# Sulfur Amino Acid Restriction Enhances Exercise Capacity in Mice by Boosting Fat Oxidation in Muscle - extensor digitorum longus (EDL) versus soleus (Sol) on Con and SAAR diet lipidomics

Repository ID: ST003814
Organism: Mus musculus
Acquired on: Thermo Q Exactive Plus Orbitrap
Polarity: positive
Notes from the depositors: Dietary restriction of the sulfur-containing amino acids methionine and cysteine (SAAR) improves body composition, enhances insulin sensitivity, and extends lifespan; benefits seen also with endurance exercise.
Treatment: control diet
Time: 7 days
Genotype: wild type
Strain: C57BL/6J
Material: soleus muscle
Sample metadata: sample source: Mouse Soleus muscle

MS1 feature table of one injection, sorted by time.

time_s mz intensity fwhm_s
778 696.475 3.0e5 10
778 388.354 1.7e5 10
778 768.531 1.5e5 18
778 623.312 1.3e5 10
778 679.448 1.3e5 9
778 776.519 1.3e5 10
778 850.534 1.1e5 14
778 751.560 1.0e5 56
778 338.284 8.0e4 10
778 812.558 6.5e4 14
778 318.190 5.4e4 13
780 783.550 1.2e5 17
780 753.522 1.1e5 17
780 796.563 8.9e4 15
780 791.511 7.2e4 7
781 429.372 5.6e5 10
781 788.542 1.4e5 20
781 880.506 1.3e5 15
781 369.336 9.2e4 7
781 709.024 7.1e4 147
781 762.697 6.1e4 46
782 858.524 4.3e5 15
782 846.563 1.1e5 8
782 478.368 1.1e5 10
782 721.584 9.4e4 14
782 816.552 8.9e4 6
782 469.364 6.9e4 6
782 263.236 6.2e4 11
782 764.706 6.0e4 95
784 812.541 2.1e5 15
784 930.605 9.3e4 11
785 781.757 3.6e5 31
785 718.536 1.9e5 13
785 792.573 1.1e5 11
785 808.583 8.5e4 10
785 740.722 7.3e4 11
785 688.490 5.6e4 13
785 386.380 5.1e4 17
785 362.216 5.0e4 15
787 747.706 4.6e5 10
787 647.642 4.5e5 10
787 618.226 3.2e5 8
787 824.780 2.7e5 10
787 810.764 2.5e5 8
787 782.545 2.4e5 17
787 798.764 2.4e5 11
787 689.644 2.4e5 7
787 794.547 2.0e5 17
787 744.260 1.9e5 10
787 810.533 1.4e5 14
787 838.795 1.1e5 10
787 796.749 1.0e5 7
787 705.633 1.0e5 86
787 783.513 1.0e5 10
787 740.501 9.8e4 14
787 792.736 7.4e4 81
787 644.466 6.9e4 6
788 695.442 5.3e5 10
788 745.260 1.5e5 7
788 741.529 1.0e5 6
788 856.588 6.2e4 7
788 884.492 6.1e4 8
789 736.490 3.7e5 10
789 837.572 1.2e5 10
789 740.597 7.3e4 18
791 786.505 5.0e5 15
791 758.559 4.8e5 22
791 686.196 2.4e5 14
791 789.752 2.1e5 10
791 906.605 1.8e5 10
791 808.486 1.2e5 8
791 261.130 1.1e5 204
791 629.549 9.3e4 10
791 842.527 8.3e4 8
791 579.534 7.8e4 8
792 386.341 4.1e5 13
792 859.767 1.8e5 18
792 812.722 1.8e5 13
792 814.775 1.6e5 18
792 327.201 9.1e4 108
792 822.706 7.0e4 7
794 716.664 6.2e5 17
794 685.054 2.3e5 11
794 872.780 2.0e5 15
794 432.279 1.0e5 37
794 284.330 9.1e4 125
794 851.589 7.8e4 8
794 886.795 7.7e4 10
795 795.706 4.8e5 17
795 723.579 4.4e5 11
795 613.459 2.7e5 10
795 746.702 2.1e5 18
795 589.460 1.9e5 18
795 620.491 1.9e5 17
795 850.557 8.0e4 15
795 552.483 7.9e4 11
795 498.399 6.6e4 14
796 576.465 6.1e5 15
796 627.475 3.4e5 13
796 858.764 3.1e5 18
796 648.522 2.4e5 8
796 867.583 2.1e5 8
796 569.362 1.5e5 11
796 641.491 1.0e5 8
796 590.480 8.8e4 13
796 798.707 8.2e4 75
796 872.539 7.9e4 7
796 676.518 6.9e4 15
796 751.071 6.8e4 10
796 904.692 5.4e4 14
798 805.747 1.2e5 20
798 874.784 8.6e4 37
798 427.377 8.3e4 13
798 397.349 6.9e4 44
799 834.599 1.5e5 15
799 445.119 1.0e5 14
799 420.276 1.0e5 6
799 385.349 9.5e4 15
799 440.357 7.5e4 13
799 713.653 7.3e4 14
799 866.588 5.6e4 8
799 602.353 5.4e4 14
801 609.592 4.0e5 10
801 679.448 3.2e5 10
801 900.550 2.1e5 10
801 462.146 1.8e5 11
801 806.469 9.9e4 7
801 696.697 7.1e4 8
801 615.486 5.5e4 11
802 784.487 4.2e5 10
802 665.597 3.3e5 17
802 814.534 2.5e5 10
802 766.552 9.0e4 8
802 284.294 5.8e4 13
802 344.315 5.7e4 10
802 298.346 5.3e4 14
803 744.552 6.3e5 10
803 802.534 5.4e5 11
803 876.549 2.7e5 11
803 832.711 1.6e5 31
803 814.557 1.2e5 14
803 484.384 7.8e4 190
805 937.527 3.1e5 11
805 791.706 2.6e5 30
805 714.504 2.0e5 15
805 998.287 2.0e5 10
805 733.664 1.1e5 30
805 760.200 1.0e5 15
805 519.513 9.4e4 8
805 790.535 8.9e4 8
805 829.809 8.3e4 7
805 736.728 7.3e4 14
806 729.589 5.8e5 11
806 768.552 4.0e5 10
806 811.701 2.6e5 65
806 868.524 2.2e5 11
806 853.051 2.2e5 7
806 910.508 1.9e5 11
806 934.553 1.2e5 10
806 862.751 8.4e4 23
806 721.584 7.5e4 11
806 749.684 6.6e4 13
808 764.557 1.3e5 7
808 831.335 1.0e5 8
808 399.346 6.9e4 13
809 546.451 1.9e5 13
809 727.570 1.8e5 10
809 491.409 1.1e5 7
809 700.234 9.9e4 6
809 608.596 7.5e4 10
809 740.597 7.2e4 17
809 739.644 6.1e4 20
810 647.421 3.3e5 11
810 489.440 2.5e5 8
810 412.318 2.2e5 8
810 834.728 2.1e5 28
810 534.451 1.9e5 13
810 469.328 1.6e5 10
810 520.435 1.1e5 21
810 804.043 9.8e4 8
810 787.705 9.0e4 38
810 538.519 8.8e4 7
810 547.402 7.1e4 13
810 279.231 6.9e4 20
810 646.507 6.5e4 8
812 564.428 6.1e5 13
812 790.557 3.4e5 13
812 538.555 2.7e5 11
812 521.528 2.0e5 11
812 435.393 1.3e5 8
812 569.384 1.2e5 11
812 477.440 9.3e4 6
812 768.532 8.9e4 11
812 727.710 6.1e4 15
813 839.511 1.7e5 11
813 445.367 1.7e5 15
813 711.639 1.6e5 14
813 266.283 6.2e4 17
815 840.549 1.6e5 11
815 649.401 1.4e5 13
